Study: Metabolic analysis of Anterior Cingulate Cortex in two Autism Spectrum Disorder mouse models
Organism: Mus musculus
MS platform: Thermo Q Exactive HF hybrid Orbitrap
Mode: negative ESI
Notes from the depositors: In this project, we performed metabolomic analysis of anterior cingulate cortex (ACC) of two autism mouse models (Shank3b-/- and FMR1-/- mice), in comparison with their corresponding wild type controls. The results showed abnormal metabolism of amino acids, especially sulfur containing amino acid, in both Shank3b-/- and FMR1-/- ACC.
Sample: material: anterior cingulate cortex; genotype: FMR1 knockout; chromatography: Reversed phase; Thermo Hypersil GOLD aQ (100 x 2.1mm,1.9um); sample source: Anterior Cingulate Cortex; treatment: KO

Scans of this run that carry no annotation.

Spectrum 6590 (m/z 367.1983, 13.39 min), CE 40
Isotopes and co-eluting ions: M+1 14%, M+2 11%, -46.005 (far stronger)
80.9656 -> I=624
209.0667 -> I=596
241.2015 -> I=879
285.1884 -> I=636
302.3036 -> I=999
336.1158 -> I=544

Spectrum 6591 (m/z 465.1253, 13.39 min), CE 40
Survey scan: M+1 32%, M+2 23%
81.8792 -> I=376
101.1339 -> I=374
116.9287 -> I=790
182.1420 -> I=420
419.7065 -> I=597
420.8402 -> I=454
421.1152 -> I=857
465.1245 -> I=999

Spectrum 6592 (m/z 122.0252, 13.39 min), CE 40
66.0350 -> I=311
94.0303 -> I=999
108.9968 -> I=408
122.0251 -> I=909

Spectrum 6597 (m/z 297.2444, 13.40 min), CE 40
50.5738 -> I=63
50.8589 -> I=68
64.8630 -> I=74
259.7289 -> I=67
297.2419 -> I=999

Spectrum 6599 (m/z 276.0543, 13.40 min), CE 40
129.8967 -> I=92
130.0177 -> I=999
131.0141 -> I=960
142.9252 -> I=151
144.0336 -> I=338
145.0297 -> I=518
207.9092 -> I=97
232.0474 -> I=344
258.0459 -> I=183
276.0547 -> I=413

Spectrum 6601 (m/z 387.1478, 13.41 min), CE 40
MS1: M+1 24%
91.9743 -> I=153
116.9290 -> I=999
129.8948 -> I=145
162.0855 -> I=141
227.2866 -> I=158
262.1826 -> I=146
340.2700 -> I=130
343.1418 -> I=259
387.1476 -> I=476

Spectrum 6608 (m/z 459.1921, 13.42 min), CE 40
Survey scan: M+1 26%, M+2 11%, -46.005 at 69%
154.9480 -> I=999
302.2934 -> I=263
399.1690 -> I=275

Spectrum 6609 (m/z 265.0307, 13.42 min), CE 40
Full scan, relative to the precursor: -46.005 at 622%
101.0595 -> I=37
131.0139 -> I=186
133.0095 -> I=999
134.0095 -> I=58
142.9250 -> I=51
221.0235 -> I=223
247.0214 -> I=68
265.0312 -> I=176

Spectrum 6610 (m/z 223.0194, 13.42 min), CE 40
73.0296 -> I=798
150.1901 -> I=914
153.9274 -> I=999

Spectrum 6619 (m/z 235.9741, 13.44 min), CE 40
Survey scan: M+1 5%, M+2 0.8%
59.0140 -> I=999
191.9843 -> I=77
235.9741 -> I=49

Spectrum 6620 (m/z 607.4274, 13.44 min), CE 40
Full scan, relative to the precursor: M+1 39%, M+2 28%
59.0142 -> I=999
115.0449 -> I=408
302.2847 -> I=525
427.1444 -> I=490
483.8165 -> I=431
547.3981 -> I=755

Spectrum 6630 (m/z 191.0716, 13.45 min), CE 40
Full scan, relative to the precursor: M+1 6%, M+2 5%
59.0140 -> I=999
108.9966 -> I=156
148.9395 -> I=457
159.0463 -> I=277

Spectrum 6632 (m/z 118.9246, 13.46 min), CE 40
80.9587 -> I=5
99.9260 -> I=23
101.9243 -> I=28
101.9310 -> I=7
118.9246 -> I=999

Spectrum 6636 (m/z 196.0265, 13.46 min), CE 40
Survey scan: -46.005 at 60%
57.0591 -> I=285
59.0136 -> I=326
65.0018 -> I=451
125.0489 -> I=304
132.0132 -> I=929
133.0095 -> I=999
176.0195 -> I=915
178.0160 -> I=392

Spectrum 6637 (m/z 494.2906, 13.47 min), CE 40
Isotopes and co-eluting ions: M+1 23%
73.9537 -> I=133
78.9590 -> I=202
135.1349 -> I=148
183.9423 -> I=144
196.0385 -> I=147
292.2762 -> I=175
297.2432 -> I=999
302.2904 -> I=273
408.3391 -> I=166
494.2923 -> I=399

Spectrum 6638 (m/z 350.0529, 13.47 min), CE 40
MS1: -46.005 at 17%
58.9074 -> I=501
70.9979 -> I=485
183.1874 -> I=553
218.0316 -> I=898
219.0264 -> I=905
302.3013 -> I=999
304.1848 -> I=604

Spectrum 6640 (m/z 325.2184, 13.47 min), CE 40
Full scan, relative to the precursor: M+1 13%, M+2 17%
59.0145 -> I=561
281.2294 -> I=677
307.1401 -> I=999

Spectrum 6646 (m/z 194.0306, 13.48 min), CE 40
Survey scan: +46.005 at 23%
82.9688 -> I=769
127.8717 -> I=793
130.0178 -> I=999
160.8237 -> I=925
182.1820 -> I=860

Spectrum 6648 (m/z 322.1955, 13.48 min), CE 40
76.9703 -> I=360
77.9698 -> I=101
94.9808 -> I=74
150.9892 -> I=45
151.9888 -> I=42
288.1528 -> I=55
304.1840 -> I=510
305.1624 -> I=55
306.1631 -> I=65
322.1948 -> I=999

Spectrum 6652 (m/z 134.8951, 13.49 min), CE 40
99.9261 -> I=59
112.8984 -> I=7
117.9193 -> I=6
134.8950 -> I=999

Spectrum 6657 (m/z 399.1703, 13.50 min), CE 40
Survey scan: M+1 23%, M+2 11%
154.9478 -> I=999
172.9583 -> I=82
381.1602 -> I=39
399.1693 -> I=108

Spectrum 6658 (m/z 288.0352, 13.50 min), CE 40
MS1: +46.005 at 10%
76.0408 -> I=96
142.9258 -> I=113
154.0679 -> I=83
288.0352 -> I=999

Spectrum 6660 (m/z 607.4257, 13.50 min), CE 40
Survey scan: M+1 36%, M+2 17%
59.0139 -> I=999
138.8333 -> I=423
302.2897 -> I=535
410.7088 -> I=418
417.8851 -> I=563
547.3977 -> I=799

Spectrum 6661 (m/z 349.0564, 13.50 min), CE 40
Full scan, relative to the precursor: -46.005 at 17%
80.9614 -> I=466
218.0320 -> I=688
247.0961 -> I=380
302.2867 -> I=999

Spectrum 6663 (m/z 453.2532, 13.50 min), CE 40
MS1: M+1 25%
59.0139 -> I=486
145.9578 -> I=388
156.9239 -> I=337
166.8568 -> I=395
258.1180 -> I=402
295.2005 -> I=412
302.2834 -> I=999
416.1588 -> I=415

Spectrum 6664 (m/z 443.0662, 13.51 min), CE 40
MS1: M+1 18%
107.5628 -> I=829
177.9028 -> I=875
258.8845 -> I=999

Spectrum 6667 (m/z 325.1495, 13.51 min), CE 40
65.0424 -> I=76
110.9872 -> I=79
146.0075 -> I=85
187.9112 -> I=82
187.9297 -> I=83
261.1851 -> I=201
281.2275 -> I=146
302.3027 -> I=93
307.1415 -> I=282
325.1476 -> I=999

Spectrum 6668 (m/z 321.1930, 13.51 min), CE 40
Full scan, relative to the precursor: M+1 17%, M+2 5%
74.9910 -> I=43
76.9703 -> I=464
94.9809 -> I=84
134.9943 -> I=36
150.9894 -> I=91
152.9684 -> I=39
287.1512 -> I=73
303.1822 -> I=406
305.1615 -> I=67
321.1928 -> I=999

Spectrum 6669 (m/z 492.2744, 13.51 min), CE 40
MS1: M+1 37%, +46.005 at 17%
63.9986 -> I=163
88.9450 -> I=201
120.1120 -> I=164
249.8758 -> I=197
295.2284 -> I=999
329.7645 -> I=193
492.2725 -> I=385

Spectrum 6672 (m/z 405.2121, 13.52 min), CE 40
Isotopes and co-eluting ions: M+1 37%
101.1362 -> I=717
104.0067 -> I=679
144.9054 -> I=644
272.7937 -> I=638
302.3041 -> I=999

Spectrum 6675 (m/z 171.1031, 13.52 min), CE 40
127.1129 -> I=96
171.1030 -> I=999

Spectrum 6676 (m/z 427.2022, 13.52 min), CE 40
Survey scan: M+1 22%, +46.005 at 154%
168.9626 -> I=294
182.9792 -> I=999
245.9314 -> I=229
265.7791 -> I=245
302.3130 -> I=596
357.6976 -> I=235
427.2020 -> I=720

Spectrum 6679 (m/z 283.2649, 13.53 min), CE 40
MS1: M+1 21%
54.9943 -> I=5
283.2646 -> I=999

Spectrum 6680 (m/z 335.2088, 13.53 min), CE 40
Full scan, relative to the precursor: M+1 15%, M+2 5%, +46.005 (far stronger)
60.9752 -> I=47
90.9859 -> I=63
108.9966 -> I=186
134.9945 -> I=69
136.9732 -> I=53
165.0050 -> I=69
287.1528 -> I=95
303.1822 -> I=588
321.1930 -> I=60
335.2085 -> I=999

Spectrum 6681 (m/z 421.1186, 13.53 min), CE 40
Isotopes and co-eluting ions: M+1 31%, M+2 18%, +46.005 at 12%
61.0423 -> I=79
233.9128 -> I=160
236.8633 -> I=110
237.8702 -> I=229
251.9221 -> I=229
261.9451 -> I=91
302.2774 -> I=188
406.0979 -> I=108
421.1164 -> I=999

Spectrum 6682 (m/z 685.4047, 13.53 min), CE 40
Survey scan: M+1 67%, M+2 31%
51.0146 -> I=385
272.1038 -> I=480
302.2927 -> I=999
318.1548 -> I=529
381.1593 -> I=671
471.1613 -> I=464
625.3708 -> I=412
649.7212 -> I=476

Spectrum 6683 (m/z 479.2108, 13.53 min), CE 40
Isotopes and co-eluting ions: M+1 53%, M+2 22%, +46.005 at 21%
89.9952 -> I=196
202.2299 -> I=238
208.8492 -> I=224
262.8601 -> I=257
322.3874 -> I=251
479.2100 -> I=999

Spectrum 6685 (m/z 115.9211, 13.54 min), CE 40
99.9261 -> I=411
100.9263 -> I=14
115.9210 -> I=999

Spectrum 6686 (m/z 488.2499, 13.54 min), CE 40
123.0194 -> I=492
130.0172 -> I=472
131.0142 -> I=435
223.7718 -> I=411
258.1852 -> I=425
302.2688 -> I=475
302.3028 -> I=793
332.1288 -> I=409
403.0946 -> I=524
488.2511 -> I=999

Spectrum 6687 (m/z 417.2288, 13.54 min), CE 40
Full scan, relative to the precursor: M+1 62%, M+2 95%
94.0955 -> I=351
99.9263 -> I=331
106.9538 -> I=398
158.0038 -> I=388
181.0049 -> I=371
208.7583 -> I=325
242.7997 -> I=377
302.2902 -> I=999
399.2193 -> I=653
417.2298 -> I=707

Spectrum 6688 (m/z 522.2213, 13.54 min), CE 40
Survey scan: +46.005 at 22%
58.5598 -> I=447
69.2299 -> I=381
98.4155 -> I=461
225.5165 -> I=374
238.6336 -> I=401
302.2935 -> I=999
379.4853 -> I=427
504.2101 -> I=678
519.4490 -> I=508

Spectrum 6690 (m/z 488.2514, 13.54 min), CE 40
130.0182 -> I=942
182.1343 -> I=683
190.0355 -> I=679
213.8789 -> I=739
488.2524 -> I=999

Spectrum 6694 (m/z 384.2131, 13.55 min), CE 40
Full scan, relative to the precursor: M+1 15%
59.0141 -> I=999
60.0173 -> I=159
160.0756 -> I=112
250.1259 -> I=86
293.7846 -> I=87
302.3037 -> I=145
324.1956 -> I=91

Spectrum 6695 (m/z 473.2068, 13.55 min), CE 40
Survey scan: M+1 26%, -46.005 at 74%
70.9057 -> I=875
73.0771 -> I=999
140.1347 -> I=791
255.0818 -> I=863

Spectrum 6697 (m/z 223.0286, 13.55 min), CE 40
89.0025 -> I=999
102.9641 -> I=812
114.0531 -> I=671
121.0657 -> I=760
179.0109 -> I=723
210.0091 -> I=914

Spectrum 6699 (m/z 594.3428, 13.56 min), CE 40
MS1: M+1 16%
68.0338 -> I=667
183.9323 -> I=691
275.7596 -> I=703
302.2833 -> I=999
304.8634 -> I=644
407.4488 -> I=704
510.5098 -> I=652
520.3094 -> I=656

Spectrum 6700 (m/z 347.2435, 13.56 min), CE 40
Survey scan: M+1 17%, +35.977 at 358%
55.9608 -> I=502
59.0139 -> I=782
149.1342 -> I=615
262.1877 -> I=652
302.2874 -> I=999

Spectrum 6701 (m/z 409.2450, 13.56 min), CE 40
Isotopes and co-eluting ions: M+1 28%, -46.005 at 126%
59.0139 -> I=999
68.5226 -> I=397
71.4141 -> I=432
77.0389 -> I=390
79.2025 -> I=473
79.3525 -> I=372
80.2865 -> I=423
178.2440 -> I=425
272.8810 -> I=493
285.6699 -> I=434

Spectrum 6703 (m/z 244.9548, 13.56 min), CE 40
142.9254 -> I=999
143.9252 -> I=89
244.9554 -> I=586

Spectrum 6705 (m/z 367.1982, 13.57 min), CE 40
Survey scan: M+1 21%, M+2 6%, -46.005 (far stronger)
80.9655 -> I=999
142.9254 -> I=750
298.2705 -> I=468

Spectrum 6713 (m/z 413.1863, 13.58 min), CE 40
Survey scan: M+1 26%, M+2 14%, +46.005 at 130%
154.9480 -> I=233
168.9635 -> I=999
186.9749 -> I=57
381.1586 -> I=39
413.1848 -> I=131

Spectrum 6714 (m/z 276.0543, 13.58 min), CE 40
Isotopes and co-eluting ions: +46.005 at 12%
130.0174 -> I=776
131.0139 -> I=999
142.9254 -> I=170
144.0334 -> I=333
145.0297 -> I=341
232.0465 -> I=332
258.0436 -> I=127
261.8617 -> I=94
276.0547 -> I=551

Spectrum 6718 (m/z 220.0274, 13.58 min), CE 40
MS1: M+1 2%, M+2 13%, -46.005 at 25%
55.0091 -> I=15
88.0061 -> I=39
89.0025 -> I=77
117.9293 -> I=17
143.9253 -> I=45
176.0202 -> I=19
202.0167 -> I=21
220.0271 -> I=999

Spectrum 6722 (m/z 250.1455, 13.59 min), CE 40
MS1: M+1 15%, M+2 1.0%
234.1139 -> I=10
250.1452 -> I=999

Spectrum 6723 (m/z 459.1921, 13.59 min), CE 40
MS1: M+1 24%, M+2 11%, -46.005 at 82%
154.9476 -> I=999
180.0883 -> I=180
182.9006 -> I=225
217.9440 -> I=200
399.1700 -> I=535

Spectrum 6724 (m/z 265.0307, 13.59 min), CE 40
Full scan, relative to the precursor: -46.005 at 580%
59.0217 -> I=43
96.9601 -> I=169
131.0137 -> I=174
133.0096 -> I=999
142.9248 -> I=65
221.0241 -> I=223
247.0210 -> I=87
265.0320 -> I=229

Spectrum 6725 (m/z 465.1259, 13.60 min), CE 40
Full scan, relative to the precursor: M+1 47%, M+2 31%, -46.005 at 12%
78.8991 -> I=210
97.9452 -> I=226
116.9286 -> I=999
159.8291 -> I=232
302.2849 -> I=501
365.9369 -> I=254
411.2880 -> I=289
421.1171 -> I=317
465.1230 -> I=772

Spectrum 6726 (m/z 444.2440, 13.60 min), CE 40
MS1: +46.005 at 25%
261.8306 -> I=142
302.2803 -> I=335
302.3153 -> I=214
444.2426 -> I=999

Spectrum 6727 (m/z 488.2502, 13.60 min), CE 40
58.9449 -> I=544
61.9019 -> I=599
106.9485 -> I=600
159.9425 -> I=596
302.3082 -> I=737
357.2263 -> I=750
459.7557 -> I=688
488.2502 -> I=999

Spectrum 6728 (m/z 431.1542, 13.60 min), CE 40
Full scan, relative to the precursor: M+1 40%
116.9289 -> I=999
122.0258 -> I=352
142.9255 -> I=786
160.9360 -> I=695
229.8579 -> I=376
240.8686 -> I=329
356.9825 -> I=429
431.1590 -> I=483

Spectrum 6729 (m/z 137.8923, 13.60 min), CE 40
67.1607 -> I=146
114.1767 -> I=170
125.3016 -> I=159
137.8918 -> I=999

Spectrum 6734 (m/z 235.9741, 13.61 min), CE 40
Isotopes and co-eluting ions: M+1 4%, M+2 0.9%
59.0140 -> I=999
191.9845 -> I=76
235.9740 -> I=45

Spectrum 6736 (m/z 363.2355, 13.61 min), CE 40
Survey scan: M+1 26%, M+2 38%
61.0104 -> I=999
73.0752 -> I=365
80.9652 -> I=492
174.8696 -> I=244
218.7464 -> I=250
257.2272 -> I=548
301.2167 -> I=873
321.1909 -> I=470
356.1572 -> I=259
363.2401 -> I=388

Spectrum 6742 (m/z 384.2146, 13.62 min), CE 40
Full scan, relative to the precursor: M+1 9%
59.0141 -> I=999
60.0173 -> I=128
74.9777 -> I=89
302.2833 -> I=226

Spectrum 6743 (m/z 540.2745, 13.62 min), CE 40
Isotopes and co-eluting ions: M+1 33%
79.9718 -> I=786
302.3063 -> I=999
324.1147 -> I=758
348.0573 -> I=731
537.3480 -> I=764

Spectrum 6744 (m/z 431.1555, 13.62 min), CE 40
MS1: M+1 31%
98.0012 -> I=356
116.9294 -> I=815
142.9255 -> I=895
160.9365 -> I=999
399.2197 -> I=500
431.1586 -> I=551

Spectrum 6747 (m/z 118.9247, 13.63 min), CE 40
99.9260 -> I=17
101.9243 -> I=32
101.9307 -> I=6
118.9246 -> I=999

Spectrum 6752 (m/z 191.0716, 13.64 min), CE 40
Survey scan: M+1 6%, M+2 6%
59.0140 -> I=999
108.9966 -> I=205
148.9396 -> I=381
159.0470 -> I=206

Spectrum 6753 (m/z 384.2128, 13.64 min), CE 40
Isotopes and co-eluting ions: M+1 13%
50.0554 -> I=73
59.0140 -> I=999
60.0174 -> I=145
189.1301 -> I=70
235.9738 -> I=92

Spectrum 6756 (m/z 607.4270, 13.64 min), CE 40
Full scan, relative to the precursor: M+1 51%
59.0140 -> I=999
187.0531 -> I=163
302.2845 -> I=338
440.1926 -> I=221
461.0132 -> I=209
547.4034 -> I=447

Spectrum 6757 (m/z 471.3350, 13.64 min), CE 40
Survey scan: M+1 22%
142.9274 -> I=89
208.9764 -> I=249
226.9877 -> I=349
236.1272 -> I=107
282.2239 -> I=999
295.2303 -> I=113
298.2206 -> I=92
302.2892 -> I=108
381.1590 -> I=270
471.3363 -> I=613

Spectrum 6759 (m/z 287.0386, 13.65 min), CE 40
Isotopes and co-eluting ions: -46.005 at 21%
58.9216 -> I=137
59.0140 -> I=553
101.1363 -> I=169
142.9247 -> I=162
157.0901 -> I=143
177.1712 -> I=138
287.0382 -> I=999

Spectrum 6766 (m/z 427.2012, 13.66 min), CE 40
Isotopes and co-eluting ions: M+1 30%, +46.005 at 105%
168.9630 -> I=482
182.9787 -> I=999
275.9069 -> I=186
302.2817 -> I=221
427.2007 -> I=588

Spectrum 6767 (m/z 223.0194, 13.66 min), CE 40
74.9915 -> I=808
89.0028 -> I=999
92.0626 -> I=587
110.0664 -> I=585
168.8443 -> I=617
177.9037 -> I=810
179.0119 -> I=795

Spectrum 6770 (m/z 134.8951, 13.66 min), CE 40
99.9261 -> I=62
120.9774 -> I=8
134.8950 -> I=999

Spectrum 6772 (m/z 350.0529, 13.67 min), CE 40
54.0614 -> I=635
170.8293 -> I=803
243.2015 -> I=714
302.2982 -> I=999

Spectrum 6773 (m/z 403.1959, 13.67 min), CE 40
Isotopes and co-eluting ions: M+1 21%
76.9702 -> I=300
101.0759 -> I=214
101.1390 -> I=337
302.2970 -> I=286
303.1826 -> I=407
321.1933 -> I=999
372.1933 -> I=246

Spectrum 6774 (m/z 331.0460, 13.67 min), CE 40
142.9253 -> I=999
284.2170 -> I=331
313.0341 -> I=445
331.0454 -> I=795

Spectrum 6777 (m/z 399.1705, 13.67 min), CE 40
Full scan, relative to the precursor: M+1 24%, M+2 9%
154.9478 -> I=999
172.9584 -> I=70
381.1607 -> I=37
399.1695 -> I=98

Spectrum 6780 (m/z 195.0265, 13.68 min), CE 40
59.0140 -> I=399
131.0154 -> I=999
132.0137 -> I=842
133.1129 -> I=386
176.0210 -> I=457

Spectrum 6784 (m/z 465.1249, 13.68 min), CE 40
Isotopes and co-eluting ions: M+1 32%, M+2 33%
95.0671 -> I=222
99.9268 -> I=293
102.1227 -> I=256
116.9290 -> I=676
200.8589 -> I=260
257.7182 -> I=251
302.2794 -> I=293
421.1185 -> I=905
465.1237 -> I=999

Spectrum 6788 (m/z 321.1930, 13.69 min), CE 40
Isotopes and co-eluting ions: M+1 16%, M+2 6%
74.9910 -> I=39
76.9703 -> I=439
94.9809 -> I=79
134.9943 -> I=43
150.9892 -> I=92
152.9686 -> I=36
287.1509 -> I=59
303.1823 -> I=419
305.1616 -> I=68
321.1928 -> I=999

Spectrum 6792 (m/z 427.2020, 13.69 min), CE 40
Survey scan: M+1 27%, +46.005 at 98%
51.0314 -> I=147
59.0139 -> I=147
149.1246 -> I=174
168.9636 -> I=523
182.9790 -> I=999
266.2166 -> I=176
329.2369 -> I=155
395.1785 -> I=174
427.2027 -> I=558

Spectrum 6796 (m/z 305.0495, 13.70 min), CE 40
130.0178 -> I=244
131.0142 -> I=161
173.0281 -> I=373
174.0247 -> I=952
175.0206 -> I=337
258.7209 -> I=106
287.0387 -> I=999
288.0344 -> I=201
302.3051 -> I=150
305.0473 -> I=282

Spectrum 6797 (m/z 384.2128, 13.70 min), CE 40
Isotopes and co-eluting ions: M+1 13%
59.0141 -> I=999
60.0174 -> I=131
155.1941 -> I=69
224.8563 -> I=76
302.2958 -> I=184
314.3663 -> I=73
324.1924 -> I=95

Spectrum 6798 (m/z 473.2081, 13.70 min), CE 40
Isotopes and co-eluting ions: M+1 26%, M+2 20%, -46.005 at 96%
65.9052 -> I=170
297.1525 -> I=288
302.2973 -> I=999

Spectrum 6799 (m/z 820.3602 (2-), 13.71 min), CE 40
114.1673 -> I=374
290.0901 -> I=999
302.2769 -> I=896
302.3120 -> I=379
745.5649 -> I=394
746.5640 -> I=451
1059.5178 -> I=426
1350.6101 -> I=630
1355.0302 -> I=372
1505.9508 -> I=353

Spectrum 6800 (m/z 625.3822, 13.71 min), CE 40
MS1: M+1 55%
57.0728 -> I=102
79.9363 -> I=98
147.8272 -> I=97
212.9352 -> I=136
272.8332 -> I=118
302.2838 -> I=230
302.3180 -> I=152
363.1494 -> I=354
381.1600 -> I=999
625.3776 -> I=263

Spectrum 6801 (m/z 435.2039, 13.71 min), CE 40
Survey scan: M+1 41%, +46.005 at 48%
112.9050 -> I=377
393.0363 -> I=386
435.2017 -> I=999

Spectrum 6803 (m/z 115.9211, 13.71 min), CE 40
99.9261 -> I=388
115.9210 -> I=999

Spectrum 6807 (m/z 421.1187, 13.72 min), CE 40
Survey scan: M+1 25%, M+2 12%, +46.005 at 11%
99.9263 -> I=136
233.9122 -> I=160
234.9205 -> I=144
235.8918 -> I=106
236.8632 -> I=105
237.8709 -> I=209
251.9232 -> I=296
302.2738 -> I=96
302.3071 -> I=99
421.1189 -> I=999

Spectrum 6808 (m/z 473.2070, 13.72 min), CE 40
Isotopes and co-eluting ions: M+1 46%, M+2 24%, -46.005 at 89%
105.9198 -> I=391
302.2858 -> I=999
383.1594 -> I=426

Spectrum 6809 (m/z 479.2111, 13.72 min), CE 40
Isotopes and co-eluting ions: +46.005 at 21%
69.9216 -> I=198
78.9598 -> I=280
80.9675 -> I=190
101.1351 -> I=297
116.9289 -> I=297
234.9893 -> I=242
302.2755 -> I=562
479.2110 -> I=999

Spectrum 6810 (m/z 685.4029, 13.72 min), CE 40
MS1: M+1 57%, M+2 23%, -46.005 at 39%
50.0045 -> I=383
78.9595 -> I=475
256.3073 -> I=412
363.1479 -> I=496
381.1607 -> I=999
625.3790 -> I=723

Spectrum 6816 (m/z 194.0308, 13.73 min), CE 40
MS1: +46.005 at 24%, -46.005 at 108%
55.0653 -> I=789
92.0772 -> I=726
130.0173 -> I=999
134.1210 -> I=757

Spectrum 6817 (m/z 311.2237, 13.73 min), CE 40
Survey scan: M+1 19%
59.0141 -> I=999
119.1568 -> I=78
141.9674 -> I=75
183.0109 -> I=105
197.0281 -> I=355
212.0911 -> I=83
251.2001 -> I=102
311.2216 -> I=711

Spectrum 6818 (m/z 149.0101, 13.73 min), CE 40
74.9911 -> I=260
93.0017 -> I=150
149.0101 -> I=999

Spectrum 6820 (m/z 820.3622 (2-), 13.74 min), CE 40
255.2326 -> I=247
281.2470 -> I=207
290.0896 -> I=999
302.3023 -> I=248
674.8115 -> I=513
745.5501 -> I=216
746.5582 -> I=295
997.3447 -> I=216
1059.5251 -> I=421
1350.6219 -> I=345

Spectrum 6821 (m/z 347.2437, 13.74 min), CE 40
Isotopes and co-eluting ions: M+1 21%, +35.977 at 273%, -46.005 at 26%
59.0143 -> I=955
110.3688 -> I=723
142.9251 -> I=940
171.2792 -> I=726
241.5543 -> I=999
297.3466 -> I=809

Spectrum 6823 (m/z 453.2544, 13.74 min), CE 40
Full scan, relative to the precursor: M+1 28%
59.0141 -> I=999
63.3107 -> I=415
67.6081 -> I=497
68.3298 -> I=375
69.5572 -> I=390
90.2070 -> I=401
90.4353 -> I=425
106.5626 -> I=380
309.8575 -> I=420

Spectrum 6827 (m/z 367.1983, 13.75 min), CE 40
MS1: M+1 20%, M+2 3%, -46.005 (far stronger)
74.1083 -> I=999
93.8949 -> I=734
160.0775 -> I=912
190.9735 -> I=827
240.2506 -> I=999
326.7170 -> I=924

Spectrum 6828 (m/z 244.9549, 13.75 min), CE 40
142.9253 -> I=999
143.9248 -> I=91
244.9557 -> I=465

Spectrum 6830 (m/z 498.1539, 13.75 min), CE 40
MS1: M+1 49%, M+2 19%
202.9679 -> I=143
238.1828 -> I=128
302.2912 -> I=623
371.7375 -> I=155
396.1245 -> I=226
414.1319 -> I=272
438.1370 -> I=647
441.0499 -> I=139
456.1419 -> I=999

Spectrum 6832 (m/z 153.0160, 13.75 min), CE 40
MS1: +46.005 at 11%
56.9736 -> I=55
108.0096 -> I=47
133.0096 -> I=999
153.0165 -> I=149

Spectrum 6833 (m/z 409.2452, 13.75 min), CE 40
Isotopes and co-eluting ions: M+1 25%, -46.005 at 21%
59.0140 -> I=999
79.9290 -> I=242
302.2648 -> I=304
302.3001 -> I=918

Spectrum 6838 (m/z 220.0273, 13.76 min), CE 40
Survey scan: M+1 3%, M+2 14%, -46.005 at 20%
87.0067 -> I=29
88.0061 -> I=37
89.0028 -> I=79
117.9292 -> I=23
143.9255 -> I=47
176.0201 -> I=23
176.7818 -> I=16
202.0166 -> I=32
202.8517 -> I=19
220.0271 -> I=999

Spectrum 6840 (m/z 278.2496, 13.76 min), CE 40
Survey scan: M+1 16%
58.0300 -> I=976
81.0922 -> I=155
132.0134 -> I=312
133.0094 -> I=539
155.1703 -> I=157
202.9811 -> I=144
211.9091 -> I=141
248.9155 -> I=159
278.2492 -> I=999

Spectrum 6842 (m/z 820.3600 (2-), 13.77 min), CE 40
137.4539 -> I=215
255.2351 -> I=251
290.0878 -> I=999
302.2794 -> I=747
500.7661 -> I=220
674.8215 -> I=240
745.5563 -> I=269
746.5645 -> I=406
1059.5276 -> I=438
1350.6233 -> I=231

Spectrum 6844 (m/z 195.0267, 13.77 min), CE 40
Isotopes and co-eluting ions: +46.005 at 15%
131.0142 -> I=999
132.0132 -> I=783
149.1266 -> I=369
175.0238 -> I=599

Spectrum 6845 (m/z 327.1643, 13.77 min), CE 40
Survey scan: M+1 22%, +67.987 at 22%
52.3150 -> I=84
53.4567 -> I=102
88.8510 -> I=108
109.6355 -> I=88
124.9421 -> I=90
199.0073 -> I=494
327.1650 -> I=999

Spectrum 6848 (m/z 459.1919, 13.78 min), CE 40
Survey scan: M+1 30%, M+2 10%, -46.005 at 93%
69.9763 -> I=122
142.9272 -> I=139
149.1263 -> I=125
154.9481 -> I=999
214.9141 -> I=145
259.2071 -> I=131
272.0469 -> I=120
302.2943 -> I=226
353.1637 -> I=130
399.1717 -> I=366

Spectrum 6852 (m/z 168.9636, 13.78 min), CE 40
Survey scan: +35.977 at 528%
50.9165 -> I=82
138.9530 -> I=101
154.9480 -> I=999
168.9634 -> I=825

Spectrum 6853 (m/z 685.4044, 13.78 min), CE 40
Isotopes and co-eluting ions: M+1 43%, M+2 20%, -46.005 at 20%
70.0166 -> I=328
78.9591 -> I=357
187.0753 -> I=324
220.2388 -> I=351
302.2721 -> I=501
302.3086 -> I=482
363.1509 -> I=513
381.1606 -> I=999
625.3831 -> I=574

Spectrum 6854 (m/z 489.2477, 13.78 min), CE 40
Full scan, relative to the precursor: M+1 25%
101.1347 -> I=271
121.0600 -> I=288
131.0134 -> I=594
302.2689 -> I=371
302.3036 -> I=589
470.4906 -> I=276
489.2469 -> I=999

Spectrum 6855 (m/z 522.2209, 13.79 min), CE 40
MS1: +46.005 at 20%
278.1593 -> I=459
302.2873 -> I=754
445.7105 -> I=572
504.2069 -> I=999

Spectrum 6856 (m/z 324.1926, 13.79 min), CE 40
76.9704 -> I=196
78.9670 -> I=163
91.0967 -> I=97
101.0915 -> I=92
186.0796 -> I=104
288.1534 -> I=166
306.1660 -> I=846
324.1954 -> I=999

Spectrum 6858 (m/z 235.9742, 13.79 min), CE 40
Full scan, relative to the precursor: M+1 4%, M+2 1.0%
59.0140 -> I=999
191.9844 -> I=78
235.9736 -> I=47

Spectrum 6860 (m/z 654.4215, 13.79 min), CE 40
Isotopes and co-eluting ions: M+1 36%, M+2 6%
70.0141 -> I=99
114.0193 -> I=121
131.0463 -> I=128
237.1358 -> I=202
302.3035 -> I=129
539.3925 -> I=268
574.1494 -> I=108
654.4187 -> I=999
